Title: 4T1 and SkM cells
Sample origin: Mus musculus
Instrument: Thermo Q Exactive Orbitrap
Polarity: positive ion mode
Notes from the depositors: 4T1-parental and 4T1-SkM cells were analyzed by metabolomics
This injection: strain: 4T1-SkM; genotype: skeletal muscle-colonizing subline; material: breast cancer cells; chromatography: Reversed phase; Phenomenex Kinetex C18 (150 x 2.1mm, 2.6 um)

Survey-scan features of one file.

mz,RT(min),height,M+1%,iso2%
141.979,0.04,3.9e4,-,-
89.035,0.04,1.6e4,-,-
160.984,0.04,1.5e4,-,-
199.029,0.04,1.4e4,-,-
253.216,0.05,1.7e4,-,-
123.545,0.05,3.1e4,-,-
120.081,0.05,2.0e4,-,-
117.055,0.06,2.1e4,-,-
142.967,0.07,2.1e4,-,-
164.994,0.07,1.6e4,-,-
260.001,0.07,1.6e4,-,-
191.001,0.08,2.1e4,-,-
223.169,0.08,1.7e4,-,-
160.973,0.09,1.8e4,-,-
112.520,0.10,2.7e4,-,-
81.014,0.10,2.0e4,-,-
179.064,0.10,1.8e4,-,-
110.522,0.11,3.4e5,-,-
194.118,0.11,1.9e4,-,-
297.242,0.11,1.8e4,-,-
170.117,0.11,1.7e4,-,-
75.100,0.11,1.4e4,-,-
141.978,0.11,5.0e4,-,-
100.030,0.11,2.6e4,-,-
155.987,0.11,2.3e4,-,-
174.976,0.11,2.0e4,-,-
163.075,0.11,1.7e4,-,-
299.149,0.11,1.6e4,-,-
234.947,0.11,1.6e4,-,-
120.102,0.11,1.6e4,-,-
106.023,0.12,1.9e4,-,-
100.024,0.12,1.6e4,-,-
129.054,0.13,2.3e4,-,-
215.983,0.13,2.2e4,-,-
260.924,0.13,1.7e4,-,-
176.030,0.13,1.5e4,-,-
163.002,0.13,1.6e4,-,-
223.169,0.14,2.3e4,-,-
277.965,0.14,1.7e4,-,-
117.935,0.14,1.6e4,-,-
112.520,0.14,2.6e4,-,-
143.981,0.14,2.0e4,-,-
124.112,0.14,1.9e4,-,-
176.953,0.14,1.6e4,-,-
112.038,0.14,1.5e4,-,-
209.946,0.15,2.5e4,-,-
209.043,0.16,1.8e4,-,-
170.118,0.16,1.8e4,-,-
111.080,0.17,2.2e4,-,-
113.096,0.17,1.8e4,-,-
186.118,0.17,1.7e4,-,-
142.991,0.17,1.6e4,-,-
255.195,0.17,1.5e4,-,-
67.510,0.17,2.0e4,-,-
152.071,0.17,1.8e4,-,-
140.951,0.17,1.8e4,-,-
165.091,0.17,1.7e4,-,-
116.966,0.17,1.5e4,-,-
109.065,0.17,1.4e4,-,-
129.054,0.18,2.6e4,-,-
136.112,0.18,2.3e4,-,-
225.185,0.18,2.0e4,-,-
235.000,0.18,1.8e4,-,-
151.937,0.18,1.8e4,-,-
114.558,0.18,1.7e4,-,-
253.216,0.18,1.7e4,-,-
169.017,0.18,1.7e4,-,-
116.036,0.18,1.7e4,-,-
103.034,0.18,1.6e4,-,-
188.128,0.19,1.7e4,-,-
132.975,0.19,1.4e4,-,-
331.915,0.20,1.8e4,-,-
103.039,0.20,1.6e4,-,-
112.519,0.21,3.0e4,-,-
106.086,0.21,2.3e4,-,-
90.008,0.21,2.1e4,-,-
75.100,0.21,1.9e4,-,-
82.019,0.21,1.8e4,-,-
96.526,0.21,1.7e4,-,-
91.529,0.21,1.7e4,-,-
126.955,0.22,1.9e4,-,-
120.081,0.22,2.3e4,-,-
173.023,0.22,2.2e4,-,-
284.266,0.22,2.0e4,-,-
304.891,0.22,1.8e4,-,-
224.988,0.23,1.9e4,-,-
108.958,0.23,1.6e4,-,-
70.514,0.23,1.4e4,-,-
142.959,0.24,2.6e4,-,-
127.981,0.24,1.5e4,-,-
183.985,0.24,2.9e4,-,-
191.001,0.24,2.5e4,-,-
109.515,0.24,2.3e4,-,-
117.102,0.24,2.1e4,-,-
129.054,0.24,2.0e4,-,-
117.935,0.24,1.6e4,-,-
299.148,0.24,1.4e4,-,-
187.096,0.25,2.2e4,-,-
133.101,0.25,2.1e4,-,-
100.533,0.25,1.7e4,-,-
170.117,0.25,1.6e4,-,-
254.949,0.26,2.1e4,-,-
215.983,0.26,1.7e4,-,-
89.035,0.26,1.7e4,-,-
159.065,0.26,1.3e4,-,-
141.978,0.26,4.6e4,-,-
269.247,0.26,2.5e4,-,-
115.530,0.26,2.5e4,-,-
159.965,0.26,2.5e4,-,-
111.092,0.26,2.0e4,-,-
128.042,0.26,1.9e4,-,-
303.058,0.26,1.7e4,-,-
178.086,0.26,1.7e4,-,-
129.074,0.26,1.4e4,-,-
177.007,0.26,1.4e4,-,-
215.164,0.26,1.4e4,-,-
97.029,0.27,3.1e4,-,-
90.020,0.27,1.7e4,-,-
127.972,0.27,1.7e4,-,-
110.522,0.27,3.2e5,-,-
97.065,0.27,2.0e4,-,-
269.283,0.27,1.9e4,-,-
392.287,0.27,1.6e4,-,-
198.091,0.27,1.5e4,-,-
151.937,0.28,1.8e4,-,-
205.086,0.28,1.7e4,-,-
67.510,0.29,1.9e4,-,-
129.054,0.29,2.6e4,-,-
120.102,0.29,1.8e4,-,-
142.939,0.29,1.4e4,-,-
119.086,0.30,1.7e4,-,-
152.071,0.30,1.6e4,-,-
237.221,0.31,1.4e4,-,-
179.064,0.31,1.3e4,-,-
110.522,0.31,2.7e5,-,-
186.118,0.31,1.8e4,-,-
234.947,0.31,1.7e4,-,-
187.959,0.31,1.6e4,-,-
101.509,0.32,1.6e4,-,-
116.966,0.32,1.6e4,-,-
103.532,0.32,2.4e4,-,-
138.480,0.32,2.3e4,-,-
166.086,0.32,2.2e4,-,-
142.991,0.32,1.8e4,-,-
146.039,0.33,2.1e4,-,-
232.928,0.34,1.3e4,-,-
113.023,0.34,2.5e4,-,-
113.096,0.34,1.8e4,-,-
76.076,0.34,1.4e4,-,-
224.988,0.34,1.4e4,-,-
115.957,0.35,2.1e4,-,-
106.023,0.35,1.9e4,-,-
140.071,0.35,1.4e4,-,-
174.976,0.36,2.3e4,-,-
141.055,0.36,2.0e4,-,-
127.972,0.36,1.8e4,-,-
89.035,0.36,1.7e4,-,-
235.169,0.37,2.3e4,-,-
225.185,0.37,1.6e4,-,-
113.036,0.37,3.5e4,-,-
129.054,0.37,2.6e4,-,-
117.055,0.37,1.8e4,-,-
225.148,0.37,1.7e4,-,-
86.026,0.38,2.9e4,-,-
133.101,0.38,2.0e4,-,-
164.067,0.38,1.9e4,-,-
260.924,0.38,1.8e4,-,-
131.997,0.38,1.8e4,-,-
127.982,0.38,1.4e4,-,-
174.991,0.38,1.4e4,-,-
111.541,0.39,1.8e5,-,-
269.247,0.39,2.5e4,-,-
172.097,0.39,2.1e4,-,-
175.036,0.39,1.8e4,-,-
81.014,0.39,2.7e4,-,-
143.981,0.40,1.9e4,-,-
164.994,0.40,1.7e4,-,-
132.975,0.40,1.5e4,-,-
183.985,0.40,3.2e4,-,-
109.065,0.40,1.7e4,-,-
235.000,0.41,1.7e4,-,-
140.951,0.41,1.6e4,-,-
140.002,0.42,2.3e4,-,-
160.972,0.42,1.9e4,-,-
111.092,0.42,1.9e4,-,-
116.966,0.42,1.8e4,-,-
103.532,0.42,1.7e4,-,-
284.266,0.42,1.7e4,-,-
215.164,0.42,1.6e4,-,-
253.216,0.42,1.9e4,-,-
186.118,0.42,1.6e4,-,-
110.522,0.43,2.6e5,-,-
112.520,0.43,2.7e4,-,-
149.096,0.43,1.3e4,-,-
104.107,0.44,2.5e4,-,-
172.133,0.44,2.4e4,-,-
109.524,0.44,1.9e4,-,-
297.242,0.44,2.0e4,-,-
113.035,0.46,4.2e4,-,-
129.054,0.46,2.5e4,-,-
121.072,0.46,1.8e4,-,-
128.118,0.46,1.6e4,-,-
138.991,0.46,1.5e4,-,-
117.934,0.46,1.5e4,-,-
193.989,0.46,2.2e4,-,-
140.071,0.46,2.1e4,-,-
269.283,0.46,2.1e4,-,-
205.086,0.46,2.0e4,-,-
165.091,0.46,2.0e4,-,-
113.529,0.46,1.9e4,-,-
215.983,0.46,1.9e4,-,-
225.185,0.46,1.8e4,-,-
103.034,0.46,1.4e4,-,-
106.050,0.46,1.4e4,-,-
110.009,0.46,1.3e4,-,-
152.017,0.46,1.3e4,-,-
217.106,0.46,1.3e4,-,-
100.030,0.47,3.0e4,-,-
142.962,0.47,2.3e4,-,-
174.112,0.47,2.2e4,-,-
120.102,0.47,1.8e4,-,-
126.955,0.47,1.8e4,-,-
215.164,0.47,1.7e4,-,-
179.064,0.47,1.6e4,-,-
141.978,0.47,5.1e4,-,-
197.117,0.47,2.0e4,-,-
124.112,0.48,1.7e4,-,-
209.042,0.48,1.6e4,-,-
118.065,0.49,1.6e4,-,-
109.524,0.49,1.5e4,-,-
177.007,0.50,2.1e4,-,-
125.972,0.50,2.0e4,-,-
273.954,0.50,1.9e4,-,-
226.012,0.50,1.9e4,-,-
128.042,0.50,1.8e4,-,-
110.522,0.52,2.7e5,-,-
90.020,0.52,2.7e4,-,-
86.026,0.52,2.4e4,-,-
133.101,0.52,1.7e4,-,-
237.221,0.52,1.6e4,-,-
299.970,0.52,1.5e4,-,-
138.055,0.52,2.7e4,-,-
178.086,0.52,1.8e4,-,-
85.040,0.52,1.7e4,-,-
113.036,0.53,4.5e4,-,-
129.054,0.53,3.0e4,-,-
150.027,0.53,2.3e4,-,-
100.014,0.53,2.3e4,-,-
194.118,0.53,2.2e4,-,-
237.999,0.53,1.7e4,-,-
93.057,0.53,1.4e4,-,-
204.226,0.54,3.5e4,-,-
113.096,0.54,1.7e4,-,-
176.030,0.54,1.7e4,-,-
104.532,0.56,2.7e4,-,-
278.429,0.56,2.5e4,-,-
93.602,0.57,3.8e5,-,-
85.089,0.57,2.0e5,-,-
181.996,0.57,1.2e5,-,-
74.088,0.57,1.1e5,-,-
224.465,0.57,1.0e5,48,-
137.483,0.57,7.1e4,-,-
235.973,0.57,6.4e4,-,-
202.509,0.57,5.1e4,-,-
178.991,0.57,4.4e5,21,-
83.037,0.57,3.9e5,-,-
125.964,0.57,3.8e5,-,-
166.991,0.57,3.4e5,-,-
116.524,0.57,3.2e5,-,-
72.937,0.57,2.2e5,-,-
191.001,0.57,1.6e5,-,-
235.959,0.57,1.5e5,-,-
247.467,0.57,1.2e5,-,-
158.785,0.57,1.0e5,-,-
238.462,0.57,9.9e4,-,-
85.586,0.57,8.6e4,-,-
170.488,0.57,7.0e4,-,-
226.954,0.57,6.8e4,-,-
212.957,0.57,6.6e4,-,-
102.617,0.57,6.6e4,-,-
193.504,0.57,5.9e4,-,-
145.607,0.57,5.6e4,-,-
221.962,0.57,4.8e4,-,-
188.512,0.57,4.6e4,-,-
237.673,0.57,4.3e4,-,-
68.993,0.58,4.7e5,-,-
172.977,0.58,3.6e5,-,-
125.530,0.58,2.1e5,-,-
169.977,0.58,2.1e5,-,-
165.983,0.58,1.3e5,-,-
143.975,0.58,1.1e5,-,-
246.090,0.58,9.2e4,-,-
169.006,0.58,8.9e4,-,-
236.460,0.58,8.7e4,-,-
168.999,0.58,8.6e4,-,-
113.007,0.58,7.9e4,-,-
252.936,0.58,7.8e4,-,-
233.470,0.58,7.7e4,-,-
172.018,0.58,7.3e4,-,-
135.992,0.58,7.2e4,-,-
160.964,0.58,6.5e4,-,-
179.991,0.58,6.4e4,-,-
124.956,0.58,6.1e4,-,-
234.947,0.58,5.5e4,-,-
166.004,0.58,4.6e4,-,-
145.990,0.58,4.1e4,-,-
129.979,0.58,4.7e5,-,-
213.983,0.58,4.1e5,-,-
197.001,0.58,4.1e5,-,-
185.983,0.58,3.8e5,-,-
97.969,0.58,3.4e5,-,-
271.916,0.58,3.3e5,-,-
176.013,0.58,2.9e5,-,-
171.034,0.58,2.8e5,-,-
99.010,0.58,2.7e5,-,-
201.991,0.58,2.6e5,-,-
109.524,0.58,2.5e5,-,-
111.984,0.58,2.4e5,-,-
318.886,0.58,2.2e5,-,-
212.011,0.58,2.0e5,-,-
312.943,0.58,2.0e5,-,-
114.971,0.58,1.7e5,-,-
199.029,0.58,1.6e5,-,-
166.064,0.58,1.3e5,-,-
107.517,0.58,1.3e5,-,-
331.915,0.58,1.3e5,-,-
285.893,0.58,1.2e5,-,-
215.979,0.58,1.2e5,-,-
177.980,0.58,1.1e5,-,-
184.485,0.58,1.1e5,-,-
234.956,0.58,1.0e5,-,-
320.883,0.58,8.9e4,-,-
133.927,0.58,8.8e4,-,-
112.519,0.58,8.6e4,-,-
132.531,0.58,8.5e4,-,-
130.977,0.58,8.3e4,-,-
136.953,0.58,8.0e4,-,-
187.964,0.58,8.0e4,-,-
161.494,0.58,7.8e4,-,-
105.016,0.58,7.7e4,-,-
196.993,0.58,7.6e4,-,-
300.920,0.58,6.8e4,-,-
161.030,0.58,6.6e4,-,-
227.011,0.58,6.5e4,-,-
130.522,0.58,6.4e4,-,-
215.459,0.58,5.3e4,-,-
71.073,0.58,4.7e4,-,-
110.519,0.59,4.7e5,-,-
200.996,0.59,4.2e5,-,-
105.520,0.59,4.2e5,-,-
157.974,0.59,3.9e5,-,-
153.993,0.59,3.6e5,-,-
149.940,0.59,3.5e5,-,-
192.062,0.59,3.4e5,-,-
155.974,0.59,3.3e5,-,-
100.011,0.59,3.2e5,-,-
90.948,0.59,3.1e5,-,-
90.008,0.59,3.0e5,-,-
87.004,0.59,3.0e5,-,-
88.509,0.59,2.7e5,-,-
158.986,0.59,2.7e5,-,-
305.899,0.59,2.5e5,-,-
117.959,0.59,2.2e5,-,-
117.028,0.59,2.0e5,-,-
130.533,0.59,1.9e5,-,-
118.943,0.59,1.7e5,-,-
100.932,0.59,1.6e5,-,-
132.975,0.59,1.5e5,-,-
158.972,0.59,1.4e5,-,-
151.938,0.59,1.4e5,-,-
116.962,0.59,1.4e5,-,-
108.517,0.59,1.2e5,-,-
199.996,0.59,1.1e5,-,-
164.030,0.59,1.1e5,-,-
114.961,0.59,1.0e5,-,-
105.003,0.59,1.0e5,-,-
183.982,0.59,8.8e4,-,-
125.972,0.59,8.1e4,-,-
176.030,0.59,7.8e4,-,-
77.001,0.59,6.5e4,-,-
143.981,0.59,6.0e4,-,-
194.975,0.59,5.6e4,-,-
246.862,0.59,5.4e4,-,-
104.512,0.59,5.3e4,-,-
157.006,0.59,4.5e4,-,-
102.013,0.60,4.3e5,-,-
91.542,0.60,4.0e5,-,-
112.967,0.60,3.8e5,-,-
255.938,0.60,3.7e5,-,-
296.965,0.60,3.6e5,-,-
84.081,0.60,3.3e5,-,-
169.046,0.60,3.2e5,-,-
96.961,0.60,2.9e5,-,-
247.943,0.60,2.7e5,-,-
111.522,0.60,2.6e5,-,-
102.022,0.60,2.6e5,-,-
140.962,0.60,2.4e5,-,-
118.035,0.60,2.3e5,-,-
95.545,0.60,2.3e5,-,-
104.008,0.60,2.2e5,-,-
